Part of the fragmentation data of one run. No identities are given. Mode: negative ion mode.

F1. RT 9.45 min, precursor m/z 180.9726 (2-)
strong (>30%): 92.9927 112.9846 136.9827
medium (5-30%): 180.9727
weak (<5%): 92.9190

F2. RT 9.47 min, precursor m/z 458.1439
strong (>30%): 221.0679 261.0630 414.1174
medium (5-30%): 97.0397 120.0284 122.0237 124.0268 137.0349 150.0190 152.0456 178.0258 207.0530 235.0836 458.1439

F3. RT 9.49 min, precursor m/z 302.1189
strong (>30%): 61.9872

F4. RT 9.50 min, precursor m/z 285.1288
strong (>30%): 239.1234
medium (5-30%): 115.0089 137.0344 145.9523 152.0449

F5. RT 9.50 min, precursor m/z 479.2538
strong (>30%): 239.1231
medium (5-30%): 137.0345 152.0457 196.1160

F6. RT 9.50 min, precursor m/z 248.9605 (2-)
strong (>30%): 112.9846

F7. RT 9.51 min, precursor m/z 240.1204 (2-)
strong (>30%): 137.0348 138.0386 152.0450 153.0497 197.1203
medium (5-30%): 71.0683 107.0368 122.0240 123.0275 151.0500 196.1166 222.1153
weak (<5%): 108.0402 151.0221 179.0282 193.1251

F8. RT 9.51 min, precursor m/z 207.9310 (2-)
strong (>30%): 87.9242 103.9191
medium (5-30%): 82.0684 83.4035 88.9321 104.9269 105.9344 106.9426 118.9427 123.9454 170.7286 171.9318 179.9359 201.7956
weak (<5%): 56.8675

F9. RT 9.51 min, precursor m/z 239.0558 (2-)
strong (>30%): 137.0347 152.0457 196.1167
medium (5-30%): 122.0240 151.0503 221.1121
weak (<5%): 71.0681 106.0288 107.0365 150.0190 164.0582 178.0249 192.1219

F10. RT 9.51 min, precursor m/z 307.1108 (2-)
strong (>30%): 239.1230
medium (5-30%): 137.0349 152.0456 196.1166

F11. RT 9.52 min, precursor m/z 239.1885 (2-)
strong (>30%): 137.0347 152.0457 196.1166
medium (5-30%): 122.0238 151.0507
weak (<5%): 71.0683 106.0285 107.0364 150.0186 164.0583 221.1122

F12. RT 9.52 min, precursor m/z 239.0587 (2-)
strong (>30%): 137.0347 152.0457 196.1168
medium (5-30%): 122.0238 151.0507
weak (<5%): 71.0682 106.0290 107.0368 150.0187 164.0583 178.0248 221.1118

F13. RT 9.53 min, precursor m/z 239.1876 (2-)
strong (>30%): 137.0347 152.0458 196.1168
medium (5-30%): 122.0239 151.0510 221.1118
weak (<5%): 71.0683 107.0365 150.0186 164.0585 178.0245

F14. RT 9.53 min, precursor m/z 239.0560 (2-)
strong (>30%): 137.0347 152.0457
medium (5-30%): 122.0238 151.0501 196.1167
weak (<5%): 71.0683 106.0288 107.0366 164.0577 178.0251 221.1108

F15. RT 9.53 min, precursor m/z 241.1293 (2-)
strong (>30%): 241.1282
medium (5-30%): 137.0347 138.0387 139.0396 152.0452 154.0504 198.1223
weak (<5%): 71.0681 122.0238 124.0282 151.0500 153.0487 180.0298 194.1263 196.1169 197.1195 223.1174

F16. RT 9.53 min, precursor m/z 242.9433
strong (>30%): 146.9604 174.9556
medium (5-30%): 118.9653

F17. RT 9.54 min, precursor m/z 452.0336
strong (>30%): 235.9764 384.0455
medium (5-30%): 91.0294 101.0113 119.0243 160.8255 205.9788 208.9648 230.9845 430.4386

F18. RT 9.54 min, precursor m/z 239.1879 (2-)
strong (>30%): 137.0347 152.0457 196.1170
medium (5-30%): 122.0237 151.0505
weak (<5%): 71.0683 106.0288 107.0365 164.0585 178.0246 192.1212 221.1123

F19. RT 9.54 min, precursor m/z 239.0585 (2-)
strong (>30%): 137.0348 152.0458 196.1168
medium (5-30%): 122.0236 151.0506
weak (<5%): 71.0682 106.0287 107.0366 150.0189 178.0251 221.1122

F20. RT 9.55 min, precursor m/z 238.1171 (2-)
strong (>30%): 137.0348 238.1167
medium (5-30%): 152.0456 195.1104
weak (<5%): 106.6892 107.0363 122.0234 122.0477 122.1105 137.0696 146.0475 150.0180 151.0503 153.1700 178.0250 196.1160 220.1069 235.4683

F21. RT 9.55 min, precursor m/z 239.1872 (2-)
strong (>30%): 137.0348 152.0458 196.1166
medium (5-30%): 106.0287 107.0365 122.0235 151.0504
weak (<5%): 71.0684 150.0195 164.0582 178.0254 221.1122

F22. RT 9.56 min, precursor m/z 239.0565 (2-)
strong (>30%): 137.0347 152.0458 196.1168
medium (5-30%): 122.0239 151.0509
weak (<5%): 71.0682 106.0288 107.0369 150.0190 164.0591 178.0250 192.1218 221.1122

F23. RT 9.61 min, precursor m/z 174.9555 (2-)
strong (>30%): 146.9603
medium (5-30%): 118.9652 174.9556

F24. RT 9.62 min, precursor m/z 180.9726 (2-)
strong (>30%): 92.9927 112.9846 136.9827
medium (5-30%): 180.9728

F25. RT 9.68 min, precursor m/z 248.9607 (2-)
strong (>30%): 112.9846
weak (<5%): 65.3472 180.9120

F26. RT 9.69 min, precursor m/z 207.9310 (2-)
strong (>30%): 87.9243 103.9192
medium (5-30%): 104.9272 105.9347 106.9427 118.9427 123.9455 179.9357
weak (<5%): 63.8764 74.2667 102.4905 121.7352 150.2283

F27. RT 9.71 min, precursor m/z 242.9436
strong (>30%): 146.9604 174.9555
weak (<5%): 118.9651

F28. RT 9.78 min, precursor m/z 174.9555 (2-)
strong (>30%): 146.9603
medium (5-30%): 118.9652 174.9555

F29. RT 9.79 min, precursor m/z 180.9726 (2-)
strong (>30%): 92.9927 112.9846 136.9827
medium (5-30%): 180.9729

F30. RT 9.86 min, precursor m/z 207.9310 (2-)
strong (>30%): 87.9242 103.9192
medium (5-30%): 88.9318 104.9266 105.9345 106.9425 123.9453 162.9312 179.9356
weak (<5%): 51.2152 73.1417 74.9524 101.8844 109.9860 118.4796 128.1367 147.1180 207.9287

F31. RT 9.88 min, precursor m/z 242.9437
strong (>30%): 146.9604 174.9556
medium (5-30%): 118.9651

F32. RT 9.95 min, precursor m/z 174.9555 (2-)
strong (>30%): 146.9603
medium (5-30%): 118.9653 174.9556

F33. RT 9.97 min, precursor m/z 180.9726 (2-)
strong (>30%): 92.9927 112.9845 136.9827
medium (5-30%): 180.9730

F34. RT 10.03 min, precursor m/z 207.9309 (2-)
strong (>30%): 87.9243 103.9191
medium (5-30%): 88.9319 104.9268 105.9349 106.9428 123.9452 179.9357
weak (<5%): 51.8993 61.7717 67.2562 69.0234 71.3384 73.2287 73.2756 80.1124 101.9397 129.4754

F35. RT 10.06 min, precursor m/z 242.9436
strong (>30%): 146.9603 174.9555
weak (<5%): 118.9653

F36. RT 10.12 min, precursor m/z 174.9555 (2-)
strong (>30%): 146.9603
medium (5-30%): 118.9652 174.9556

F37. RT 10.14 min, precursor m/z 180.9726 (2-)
strong (>30%): 92.9927 112.9846 136.9827
medium (5-30%): 180.9728

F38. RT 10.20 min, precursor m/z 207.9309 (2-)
strong (>30%): 87.9242 103.9191
medium (5-30%): 104.9269 105.9346 106.9423 123.9453 179.9358
weak (<5%): 61.6595 88.9320 176.4531

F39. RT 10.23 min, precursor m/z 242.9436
strong (>30%): 146.9604 174.9555
medium (5-30%): 118.9652

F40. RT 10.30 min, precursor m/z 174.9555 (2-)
strong (>30%): 146.9603
medium (5-30%): 118.9652 174.9556

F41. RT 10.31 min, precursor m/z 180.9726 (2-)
strong (>30%): 92.9927 112.9846 136.9827
medium (5-30%): 180.9733

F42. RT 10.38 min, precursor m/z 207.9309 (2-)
strong (>30%): 87.9242 103.9192
medium (5-30%): 54.0743 75.2677 88.9321 104.9267 105.9344 106.9427 123.9449 125.5661 163.9854 179.9353
weak (<5%): 59.2031 63.2573 107.0200

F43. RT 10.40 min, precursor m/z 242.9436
strong (>30%): 146.9603 174.9555
medium (5-30%): 118.9650

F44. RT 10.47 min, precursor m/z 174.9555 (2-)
strong (>30%): 146.9603
medium (5-30%): 118.9653 174.9556

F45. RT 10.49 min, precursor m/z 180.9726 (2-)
strong (>30%): 92.9927 112.9846 136.9827
medium (5-30%): 180.9730

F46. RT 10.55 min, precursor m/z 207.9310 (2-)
strong (>30%): 87.9242 103.9193
medium (5-30%): 62.3808 90.9477 104.9266 105.9350 106.9423 118.9432 123.9451 179.9358
weak (<5%): 51.6847 97.7036 101.2104 160.8668

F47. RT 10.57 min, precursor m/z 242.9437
strong (>30%): 146.9603 174.9555
medium (5-30%): 118.9652

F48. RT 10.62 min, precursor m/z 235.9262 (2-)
strong (>30%): 87.9242 102.9476 103.9192 146.9376
medium (5-30%): 88.9319 90.9476 101.9397 104.9265 106.9424 145.9297 164.9303 190.9268
weak (<5%): 93.4746 105.9347 105.9737 123.9458 126.1868 158.5214

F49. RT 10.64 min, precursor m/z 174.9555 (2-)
strong (>30%): 146.9603
medium (5-30%): 118.9652 174.9555

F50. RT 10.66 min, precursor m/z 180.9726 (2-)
strong (>30%): 92.9928 112.9846 136.9827
medium (5-30%): 180.9730
weak (<5%): 57.0968

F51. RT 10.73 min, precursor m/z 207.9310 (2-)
strong (>30%): 87.9242 103.9192 152.0220
medium (5-30%): 69.6485 76.1103 88.9322 104.9270 105.9351 106.9428 118.9429 123.9455 134.1223 135.0293 148.9497 151.0079 179.9359
weak (<5%): 73.8404

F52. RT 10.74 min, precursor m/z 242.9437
strong (>30%): 146.9603 174.9555
medium (5-30%): 118.9653

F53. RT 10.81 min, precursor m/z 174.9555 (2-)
strong (>30%): 146.9604
medium (5-30%): 118.9653 174.9555

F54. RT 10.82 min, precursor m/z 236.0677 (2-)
strong (>30%): 236.0676
medium (5-30%): 92.0257 122.0237 136.0269
weak (<5%): 82.0049 95.0126 108.0208 119.0241 133.0395 135.0190 137.0348 151.0505 160.0507 163.0142 166.0132 176.0471 195.0409 204.0422

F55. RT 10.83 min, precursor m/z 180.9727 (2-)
strong (>30%): 92.9927 112.9846 136.9828
medium (5-30%): 180.9728

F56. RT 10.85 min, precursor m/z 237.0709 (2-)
strong (>30%): 237.0709
medium (5-30%): 122.0238 123.0273
weak (<5%): 92.0258 93.0288 107.6909 109.0240 119.7446 120.0272 136.0271 137.0304 138.0384 142.5703 152.0537 164.0175 196.0446 198.9744 205.0446

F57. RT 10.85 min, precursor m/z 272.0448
strong (>30%): 236.0675
medium (5-30%): 122.0234
weak (<5%): 63.8836 92.0256

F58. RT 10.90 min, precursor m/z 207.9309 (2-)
strong (>30%): 87.9242 103.9191
medium (5-30%): 65.4167 69.8110 71.6014 88.9318 104.9265 105.9347 106.9430 118.9427 123.9452 145.9299 177.1129 179.9354
weak (<5%): 80.2997 185.1395

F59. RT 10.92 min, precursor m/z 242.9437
strong (>30%): 146.9603 174.9554
medium (5-30%): 181.1587 225.1493
weak (<5%): 118.9657

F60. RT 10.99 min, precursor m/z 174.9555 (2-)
strong (>30%): 146.9603
medium (5-30%): 118.9653 174.9556

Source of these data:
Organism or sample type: Homo sapiens
MS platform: Thermo Q Exactive HF hybrid Orbitrap
Time: infancy
Clinical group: no peanut allergy
Material: stool
Method: reversed phase C18, negative mode, targeted PRM, derivatized SCFA
Run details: treatment: control_infant; chromatography: Reversed phase; Acquity BEH C18 (150 x 2mm, 1.7um)
Data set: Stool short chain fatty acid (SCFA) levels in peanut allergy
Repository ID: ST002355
